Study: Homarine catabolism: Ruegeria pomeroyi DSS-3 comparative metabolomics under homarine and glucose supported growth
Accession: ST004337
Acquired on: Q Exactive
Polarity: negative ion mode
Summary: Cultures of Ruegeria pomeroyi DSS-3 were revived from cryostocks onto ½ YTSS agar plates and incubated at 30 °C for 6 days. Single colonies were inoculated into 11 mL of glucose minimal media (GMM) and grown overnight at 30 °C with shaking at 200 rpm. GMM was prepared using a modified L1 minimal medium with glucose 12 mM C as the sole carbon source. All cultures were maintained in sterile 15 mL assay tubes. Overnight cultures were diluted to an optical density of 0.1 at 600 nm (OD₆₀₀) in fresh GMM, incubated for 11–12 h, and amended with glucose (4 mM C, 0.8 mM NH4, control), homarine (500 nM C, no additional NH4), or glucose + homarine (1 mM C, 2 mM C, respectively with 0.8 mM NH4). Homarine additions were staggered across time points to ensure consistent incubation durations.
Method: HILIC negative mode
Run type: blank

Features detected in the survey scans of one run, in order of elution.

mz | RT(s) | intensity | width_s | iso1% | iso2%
272.8832 | 317 | 4.4e4 | 52 | - | -
206.1624 | 317 | 3.7e4 | 33 | - | -
148.1122 | 317 | 3.2e4 | 9 | - | -
214.0813 | 318 | 1.1e5 | 10 | - | -
195.9053 | 318 | 5.4e4 | 60 | - | -
339.2000 | 319 | 4.0e4 | 13 | - | -
110.0428 | 319 | 3.9e4 | 12 | - | -
134.9721 | 320 | 3.4e4 | 12 | - | -
89.0231 | 322 | 1.5e5 | 52 | - | -
188.9387 | 322 | 3.6e4 | 8 | - | -
135.9700 | 322 | 3.5e4 | 6 | - | -
156.9431 | 322 | 3.4e4 | 6 | - | -
96.9836 | 323 | 9.4e4 | 144 | - | -
61.0262 | 323 | 6.2e4 | 32 | - | -
61.0164 | 323 | 6.0e4 | 19 | - | -
206.0464 | 323 | 3.7e4 | 28 | - | -
110.0348 | 324 | 3.3e5 | 4 | - | -
135.0666 | 324 | 3.0e5 | 5 | - | -
123.0552 | 324 | 2.9e5 | 9 | - | -
65.9973 | 324 | 2.8e5 | 22 | - | -
95.0238 | 324 | 2.7e5 | 4 | - | -
159.0668 | 324 | 2.7e5 | 10 | - | -
149.0459 | 324 | 2.3e5 | 4 | - | -
111.0552 | 324 | 2.2e5 | 4 | - | -
108.0555 | 324 | 2.2e5 | 4 | - | -
138.0663 | 324 | 2.1e5 | 4 | - | -
186.0778 | 324 | 2.1e5 | 9 | - | -
108.0191 | 324 | 2.1e5 | 5 | - | -
172.0621 | 324 | 2.0e5 | 4 | - | -
162.0664 | 324 | 2.0e5 | 4 | - | -
177.0774 | 324 | 2.0e5 | 4 | - | -
161.0460 | 324 | 2.0e5 | 7 | - | -
202.0728 | 324 | 1.9e5 | 4 | - | -
97.0395 | 324 | 1.9e5 | 5 | - | -
96.0554 | 324 | 1.8e5 | 8 | - | -
148.0619 | 324 | 1.8e5 | 5 | - | -
134.0713 | 324 | 1.8e5 | 6 | - | -
189.0775 | 324 | 1.7e5 | 5 | - | -
144.0557 | 324 | 1.6e5 | 7 | - | -
146.0714 | 324 | 1.6e5 | 4 | - | -
198.0779 | 324 | 1.6e5 | 4 | - | -
121.0396 | 324 | 1.5e5 | 6 | - | -
216.0887 | 324 | 1.5e5 | 6 | - | -
187.0619 | 324 | 1.5e5 | 6 | - | -
162.0776 | 324 | 1.5e5 | 7 | - | -
67.0289 | 324 | 1.5e5 | 8 | - | -
173.0824 | 324 | 1.5e5 | 4 | - | -
160.0620 | 324 | 1.5e5 | 7 | - | -
90.0085 | 324 | 1.5e5 | 6 | - | -
174.0777 | 324 | 1.4e5 | 7 | - | -
213.0882 | 324 | 1.4e5 | 5 | - | -
190.0728 | 324 | 1.4e5 | 6 | - | -
173.0459 | 324 | 1.4e5 | 4 | - | -
200.0936 | 324 | 1.3e5 | 9 | - | -
133.0396 | 324 | 1.2e5 | 5 | - | -
165.0774 | 324 | 1.2e5 | 6 | - | -
146.0350 | 324 | 1.2e5 | 5 | - | -
116.0242 | 324 | 1.2e5 | 8 | - | -
140.0455 | 324 | 1.2e5 | 8 | - | -
119.0240 | 324 | 1.2e5 | 7 | - | -
119.0603 | 324 | 1.1e5 | 6 | - | -
161.0824 | 324 | 1.1e5 | 4 | - | -
113.0345 | 324 | 1.1e5 | 4 | - | -
184.0621 | 324 | 1.1e5 | 8 | - | -
151.0615 | 324 | 1.1e5 | 6 | - | -
93.0082 | 324 | 1.1e5 | 15 | - | -
104.0242 | 324 | 1.1e5 | 5 | - | -
137.0346 | 324 | 1.1e5 | 5 | - | -
84.0191 | 324 | 1.0e5 | 8 | - | -
160.0507 | 324 | 1.0e5 | 4 | - | -
164.0457 | 324 | 1.0e5 | 6 | - | -
135.0554 | 324 | 1.0e5 | 9 | - | -
188.0573 | 324 | 9.9e4 | 10 | - | -
225.0891 | 324 | 9.8e4 | 22 | - | -
204.0887 | 324 | 9.7e4 | 9 | - | -
188.0929 | 324 | 9.7e4 | 6 | - | -
69.0081 | 324 | 9.5e4 | 19 | - | -
120.0191 | 324 | 9.3e4 | 9 | - | -
94.0286 | 324 | 8.8e4 | 11 | - | -
210.0780 | 324 | 8.5e4 | 16 | - | -
89.0133 | 324 | 8.2e4 | 18 | - | -
185.0824 | 324 | 8.2e4 | 7 | - | -
164.0820 | 324 | 7.8e4 | 11 | - | -
228.0886 | 324 | 7.7e4 | 7 | - | -
158.0715 | 324 | 7.5e4 | 9 | - | -
117.0185 | 324 | 7.5e4 | 15 | - | -
127.0502 | 324 | 7.4e4 | 17 | - | -
87.0076 | 324 | 7.3e4 | 8 | - | -
135.0301 | 324 | 6.8e4 | 5 | - | -
230.1046 | 324 | 6.5e4 | 7 | - | -
138.0298 | 324 | 6.0e4 | 7 | - | -
85.0394 | 324 | 5.9e4 | 9 | - | -
191.0933 | 324 | 5.5e4 | 9 | - | -
112.0504 | 324 | 4.8e4 | 7 | - | -
61.0359 | 325 | 9.2e4 | 11 | - | -
226.8583 | 325 | 5.1e4 | 13 | - | -
61.0021 | 326 | 9.4e4 | 14 | - | -
115.0025 | 326 | 3.8e4 | 37 | - | -
72.9918 | 326 | 3.7e4 | 28 | - | -
82.9597 | 326 | 3.3e4 | 14 | - | -
474.2857 | 327 | 3.9e4 | 10 | - | -
62.9841 | 328 | 3.7e4 | 8 | - | -
146.9649 | 329 | 3.5e4 | 13 | - | -
214.0815 | 330 | 1.2e5 | 14 | - | -
76.0109 | 330 | 4.4e4 | 36 | - | -
61.0263 | 330 | 4.1e4 | 14 | - | -
203.0931 | 330 | 3.5e4 | 13 | - | -
132.0192 | 330 | 3.3e4 | 14 | - | -
122.9664 | 331 | 3.9e4 | 25 | - | -
95.9828 | 332 | 6.6e4 | 21 | - | -
128.0091 | 332 | 4.4e4 | 16 | - | -
61.0164 | 333 | 7.8e4 | 17 | - | -
292.8914 | 334 | 6.0e4 | 53 | - | -
61.0048 | 334 | 4.3e4 | 7 | - | -
78.9176 | 337 | 4.0e4 | 11 | - | -
87.0187 | 337 | 3.6e4 | 11 | - | -
156.9956 | 337 | 3.3e4 | 18 | - | -
84.0272 | 339 | 4.3e4 | 14 | - | -
104.0241 | 339 | 4.0e4 | 4 | - | -
76.9868 | 340 | 6.8e4 | 16 | - | -
161.0824 | 340 | 4.6e4 | 11 | - | -
66.0085 | 341 | 1.5e5 | 6 | - | -
94.0398 | 341 | 4.7e4 | 6 | - | -
122.0348 | 342 | 2.2e5 | 6 | - | -
135.0665 | 342 | 2.0e5 | 4 | - | -
131.0352 | 342 | 2.0e5 | 8 | - | -
190.0727 | 342 | 8.1e4 | 6 | - | -
248.0798 | 342 | 6.9e4 | 20 | - | -
202.0728 | 342 | 6.7e4 | 13 | - | -
152.0456 | 342 | 6.3e4 | 9 | - | -
135.0301 | 342 | 5.8e4 | 6 | - | -
133.0396 | 342 | 5.2e4 | 14 | - | -
174.0777 | 342 | 5.2e4 | 8 | - | -
201.0889 | 342 | 4.6e4 | 6 | - | -
150.0299 | 342 | 4.4e4 | 13 | - | -
123.0664 | 342 | 3.9e4 | 11 | - | -
135.9700 | 342 | 3.6e4 | 20 | - | -
85.9983 | 342 | 3.6e4 | 6 | - | -
61.0163 | 344 | 8.9e4 | 7 | - | -
138.0186 | 344 | 4.4e4 | 66 | - | -
78.9177 | 345 | 3.2e4 | 9 | - | -
146.9650 | 346 | 4.5e4 | 8 | - | -
101.0232 | 346 | 4.4e4 | 62 | - | -
183.0668 | 346 | 3.3e4 | 9 | - | -
61.0166 | 347 | 8.2e4 | 7 | - | -
79.9561 | 347 | 4.5e4 | 42 | - | -
236.1243 | 347 | 3.9e4 | 15 | - | -
67.0289 | 348 | 6.9e4 | 37 | - | -
172.1210 | 350 | 5.7e4 | 32 | - | -
98.0347 | 350 | 3.9e4 | 9 | - | -
92.0323 | 350 | 3.7e4 | 10 | - | -
61.0266 | 350 | 3.2e4 | 8 | - | -
474.2858 | 351 | 4.1e4 | 39 | - | -
265.1573 | 351 | 4.0e4 | 11 | - | -
112.9844 | 352 | 1.7e5 | 44 | - | -
61.0041 | 352 | 5.2e4 | 20 | - | -
226.8548 | 352 | 4.2e4 | 37 | - | -
157.0112 | 352 | 3.6e4 | 26 | - | -
85.0395 | 353 | 4.1e4 | 19 | - | -
171.1017 | 354 | 4.1e4 | 31 | - | -
160.0620 | 354 | 3.5e4 | 8 | - | -
108.9950 | 355 | 6.4e4 | 174 | - | -
158.0463 | 355 | 4.3e4 | 7 | - | -
110.0428 | 355 | 3.8e4 | 9 | - | -
294.1793 | 356 | 5.4e4 | 33 | - | -
214.0799 | 358 | 1.4e5 | 68 | - | -
241.2169 | 360 | 4.1e4 | 19 | - | -
157.0510 | 361 | 1.6e5 | 9 | - | -
90.0085 | 361 | 1.1e5 | 9 | - | -
161.0824 | 361 | 5.8e4 | 8 | - | -
216.0886 | 361 | 5.3e4 | 7 | - | -
116.0341 | 361 | 5.2e4 | 16 | - | -
61.0263 | 361 | 4.0e4 | 10 | - | -
157.0861 | 361 | 3.7e4 | 11 | - | -
104.0241 | 362 | 4.7e4 | 7 | - | -
131.0352 | 363 | 1.9e5 | 7 | - | -
95.0681 | 363 | 4.5e4 | 27 | - | -
133.0589 | 363 | 4.0e4 | 17 | - | -
119.0239 | 363 | 3.9e4 | 31 | - | -
136.0505 | 364 | 3.4e5 | 7 | - | -
66.0085 | 364 | 3.4e5 | 6 | - | -
148.0506 | 364 | 2.7e5 | 7 | - | -
124.0505 | 364 | 2.5e5 | 6 | - | -
150.0663 | 364 | 2.4e5 | 7 | - | -
163.0616 | 364 | 2.3e5 | 9 | - | -
95.0238 | 364 | 2.0e5 | 7 | - | -
138.0662 | 364 | 1.8e5 | 7 | - | -
134.0713 | 364 | 1.4e5 | 7 | - | -
125.0345 | 364 | 1.3e5 | 8 | - | -
135.0665 | 364 | 1.3e5 | 6 | - | -
108.0191 | 364 | 1.2e5 | 7 | - | -
149.0459 | 364 | 1.2e5 | 8 | - | -
84.0191 | 364 | 9.6e4 | 7 | - | -
121.0396 | 364 | 8.9e4 | 8 | - | -
111.0188 | 364 | 8.7e4 | 7 | - | -
138.0298 | 364 | 7.1e4 | 5 | - | -
113.0344 | 364 | 6.5e4 | 54 | - | -
115.0500 | 364 | 6.5e4 | 7 | - | -
202.0727 | 364 | 6.1e4 | 10 | - | -
140.0454 | 364 | 5.8e4 | 15 | - | -
